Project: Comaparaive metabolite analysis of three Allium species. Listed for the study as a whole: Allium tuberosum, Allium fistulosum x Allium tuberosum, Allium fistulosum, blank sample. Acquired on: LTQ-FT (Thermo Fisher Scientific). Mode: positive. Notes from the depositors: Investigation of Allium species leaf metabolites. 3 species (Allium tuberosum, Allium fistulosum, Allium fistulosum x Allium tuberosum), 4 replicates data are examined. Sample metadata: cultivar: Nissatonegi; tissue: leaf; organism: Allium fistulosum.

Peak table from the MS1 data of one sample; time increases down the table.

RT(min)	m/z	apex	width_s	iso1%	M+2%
39.72	1101.664	1.1e4	9	-	-
39.78	1102.671	1.5e4	13	-	-
39.78	537.158	1.3e4	18	-	-
39.78	316.088	1.3e4	62	-	-
39.81	541.281	4.2e4	15	-	-
39.81	489.037	3.5e4	79	-	-
39.81	376.032	2.5e4	20	-	-
39.81	378.029	2.1e4	50	-	-
39.81	253.086	1.9e4	11	-	-
39.81	553.262	1.6e4	18	-	-
39.81	1495.656	1.6e4	22	-	-
39.84	599.410	4.0e4	35	-	-
39.84	463.138	1.8e4	17	-	-
39.84	463.118	1.7e4	54	-	-
39.84	315.081	1.3e4	17	-	-
39.84	568.192	1.1e4	9	-	-
39.87	610.294	4.0e4	78	-	-
39.87	338.109	2.2e4	35	-	-
39.87	297.137	1.2e4	24	-	-
39.87	410.031	1.1e4	15	-	-
39.90	198.185	1.3e4	46	-	-
39.93	609.240	1.6e4	92	-	-
39.93	600.412	1.5e4	33	-	-
39.93	391.284	1.2e4	20	-	-
39.96	318.093	1.4e4	15	-	-
39.99	223.064	1.7e4	22	-	-
40.02	520.340	6.6e4	11	-	-
40.02	810.882	3.2e4	72	-	-
40.02	515.035	1.3e4	22	-	-
40.06	655.390	3.5e4	9	-	-
40.06	519.139	2.8e4	114	-	-
40.06	482.154	1.7e4	33	-	-
40.06	380.026	1.2e4	7	-	-
40.09	224.012	8.2e4	27	-	-
40.09	540.956	1.1e4	27	-	-
40.12	810.433	5.7e4	339	85	-
40.12	563.056	1.7e4	49	-	-
40.12	392.108	1.7e4	29	-	-
40.15	810.376	4.2e4	86	-	-
40.15	249.206	2.9e4	16	-	-
